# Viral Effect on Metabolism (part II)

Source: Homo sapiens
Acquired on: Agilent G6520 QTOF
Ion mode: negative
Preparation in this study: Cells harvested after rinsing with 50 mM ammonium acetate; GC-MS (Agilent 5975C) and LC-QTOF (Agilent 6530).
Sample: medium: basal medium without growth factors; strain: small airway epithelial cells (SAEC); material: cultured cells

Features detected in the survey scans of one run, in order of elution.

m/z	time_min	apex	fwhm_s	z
288.915	23.99	1.7e3	17	-
263.039	24.01	1.8e3	22	-
176.933	24.06	2.2e3	9	-
304.168	24.09	1.5e3	27	-
271.079	24.14	1.9e3	75	-
609.351	24.14	1.3e3	9	-
463.290	24.16	1.3e3	8	-
448.987	24.17	1.3e3	163	-
351.095	24.19	1.4e3	28	-
435.286	24.22	2.0e3	37	-
461.285	24.24	1.4e3	10	-
254.958	24.24	1.4e3	57	-
338.896	24.27	3.2e3	267	1
518.845	24.27	1.3e3	12	-
414.873	24.29	2.3e3	211	-
474.841	24.31	3.6e3	230	1
297.032	24.31	1.2e3	9	-
254.906	24.32	2.0e3	187	-
440.875	24.32	1.9e3	11	-
263.041	24.32	1.7e3	19	-
434.970	24.34	2.0e3	170	-
390.965	24.34	1.4e3	90	-
345.014	24.36	2.2e3	146	-
195.034	24.37	1.6e3	52	-
257.925	24.41	2.8e3	286	-
395.868	24.41	1.9e3	231	-
286.912	24.42	3.7e3	265	-
288.912	24.42	2.1e3	57	-
121.130	24.42	1.4e3	176	-
287.045	24.42	1.3e3	38	-
116.999	24.44	1.4e3	45	-
288.909	24.46	1.6e3	7	-
609.352	24.46	1.6e3	35	-
196.904	24.49	1.8e3	94	-
208.935	24.51	3.4e3	264	-
274.881	24.51	2.9e3	200	-
412.824	24.51	1.6e3	158	-
475.300	24.56	1.4e3	83	-
380.903	24.56	1.3e3	26	-
225.078	24.56	1.2e3	10	-
448.267	24.57	1.4e3	45	-
178.984	24.64	1.2e3	32	-
198.954	24.69	1.5e3	55	-
450.311	24.69	1.4e3	22	-
335.902	24.71	4.1e3	267	-
255.023	24.72	1.9e3	39	-
291.102	24.72	1.5e3	22	-
254.022	24.77	1.3e3	24	-
370.868	24.82	2.9e3	204	1
249.026	24.84	3.3e3	68	-
968.002	24.84	3.1e3	4	-
196.995	24.84	2.8e3	89	-
284.268	24.84	2.6e3	264	-
337.233	24.84	2.1e3	19	-
253.217	24.84	1.9e3	75	-
1034.988	24.84	1.9e3	7	-
241.218	24.84	1.8e3	5	-
957.970	24.84	1.8e3	4	-
205.054	24.84	1.7e3	116	-
281.249	24.84	1.6e3	15	-
119.136	24.84	1.6e3	14	-
389.019	24.84	1.3e3	30	-
608.382	24.86	1.4e3	181	-
116.998	24.86	1.3e3	18	-
397.864	24.87	2.3e3	239	-
270.935	24.87	1.4e3	15	-
304.170	24.87	1.3e3	50	-
318.888	24.89	1.8e3	222	-
198.952	24.92	1.5e3	14	-
132.997	24.94	1.8e3	154	-
307.016	24.94	1.4e3	16	-
196.909	24.96	1.5e3	15	-
191.021	24.97	1.5e3	64	-
311.902	24.97	1.4e3	129	-
475.842	24.97	1.4e3	85	-
196.903	24.99	1.6e3	10	-
205.053	24.99	1.5e3	12	-
198.957	24.99	1.5e3	13	-
352.857	25.02	2.9e3	150	-
306.076	25.06	1.8e3	92	-
534.807	25.07	1.6e3	202	-
192.070	25.09	1.7e3	284	-
168.964	25.14	1.9e3	139	-
132.997	25.14	1.7e3	81	-
94.981	25.14	1.4e3	200	-
463.289	25.14	1.2e3	8	-
473.278	25.16	1.8e3	96	-
198.955	25.16	1.3e3	34	-
176.931	25.19	3.0e3	300	-
271.079	25.21	2.2e3	50	-
270.881	25.21	2.0e3	205	-
297.029	25.21	1.5e3	31	-
325.022	25.24	2.2e3	97	-
456.831	25.24	1.5e3	148	-
418.252	25.27	1.2e3	28	-
255.024	25.31	1.8e3	28	-
288.910	25.31	1.5e3	14	-
134.973	25.32	2.0e3	341	-
312.900	25.32	1.4e3	177	-
215.035	25.34	1.7e3	92	-
591.333	25.36	1.2e3	8	-
210.918	25.37	4.1e3	353	-
286.099	25.37	1.5e3	85	-
210.921	25.41	3.2e3	11	-
461.290	25.42	1.6e3	88	-
325.020	25.44	2.0e3	8	-
249.026	25.46	3.3e3	18	-
176.932	25.49	2.3e3	14	-
398.863	25.51	1.9e3	218	-
434.971	25.51	1.9e3	87	-
288.915	25.51	1.7e3	19	-
463.289	25.51	1.2e3	19	-
254.957	25.52	1.3e3	25	-
288.909	25.57	1.7e3	28	-
294.890	25.59	2.6e3	220	-
195.034	25.61	1.7e3	64	-
176.976	25.61	1.3e3	13	-
98.953	25.62	2.0e3	187	-
351.094	25.66	1.3e3	98	-
234.923	25.67	3.9e3	325	-
307.016	25.69	1.5e3	22	-
196.904	25.71	1.6e3	46	-
287.046	25.71	1.3e3	70	-
780.028	25.72	1.3e3	126	-
198.956	25.79	1.4e3	11	-
293.891	25.81	2.8e3	251	-
270.880	25.81	1.8e3	12	-
412.824	25.81	1.5e3	52	-
345.014	25.84	2.8e3	133	-
167.025	25.86	1.2e3	79	-
297.201	25.86	1.2e3	29	-
380.903	25.87	1.3e3	115	-
263.040	25.89	1.8e3	65	-
297.030	25.94	1.5e3	53	-
390.965	25.94	1.5e3	30	-
196.907	25.96	1.7e3	17	-
260.919	25.97	1.8e3	96	-
418.250	25.97	1.2e3	38	-
288.913	25.99	1.5e3	20	-
198.954	26.01	1.3e3	25	-
254.021	26.02	1.5e3	17	-
273.025	26.02	1.5e3	54	-
430.835	26.04	1.2e3	50	-
456.831	26.06	1.5e3	46	1
178.984	26.11	1.4e3	36	-
225.077	26.12	1.3e3	31	-
312.987	26.16	4.0e3	427	-
191.021	26.17	1.3e3	29	-
254.958	26.19	1.3e3	29	-
307.017	26.21	1.4e3	42	-
312.901	26.22	1.5e3	31	-
249.026	26.24	3.3e3	43	-
390.962	26.24	1.7e3	14	-
307.012	26.27	1.7e3	8	-
288.910	26.27	1.5e3	21	-
463.279	26.31	1.3e3	7	-
356.994	26.32	2.8e3	260	1
270.882	26.34	2.0e3	51	-
261.058	26.34	1.2e3	50	-
214.914	26.39	2.5e3	247	-
262.074	26.41	1.4e3	79	-
259.921	26.44	2.1e3	264	-
284.267	26.44	1.5e3	10	-
195.035	26.46	1.8e3	16	-
327.017	26.47	1.4e3	44	-
196.908	26.51	1.6e3	7	-
186.975	26.52	4.1e3	342	-
210.917	26.52	3.4e3	29	-
260.920	26.52	1.4e3	40	-
583.340	26.52	1.4e3	36	-
255.023	26.56	2.0e3	91	-
249.028	26.57	3.1e3	13	-
307.014	26.57	1.7e3	35	-
781.472	26.57	1.6e3	133	-
929.544	26.57	1.4e3	19	1
783.445	26.57	1.3e3	80	-
137.937	26.61	2.5e3	302	-
446.278	26.61	1.5e3	19	-
485.257	26.61	1.3e3	14	-
610.349	26.64	1.5e3	14	-
274.053	26.64	1.4e3	28	-
515.285	26.64	1.4e3	10	-
757.437	26.66	1.4e3	16	-
490.300	26.69	1.7e3	9	-
492.317	26.69	1.3e3	7	-
430.247	26.71	1.4e3	20	-
311.170	26.74	1.4e3	13	-
432.265	26.76	3.7e3	205	-
418.253	26.76	2.8e3	120	-
423.278	26.76	2.8e3	54	-
261.128	26.76	2.2e3	127	-
409.280	26.76	2.2e3	13	-
297.202	26.76	1.7e3	17	-
291.215	26.76	1.5e3	47	-
785.406	26.76	1.4e3	17	-
417.270	26.77	2.8e3	78	-
624.406	26.77	2.7e3	37	-
517.283	26.77	1.7e3	13	-
397.145	26.77	1.3e3	11	-
507.312	26.77	1.2e3	9	-
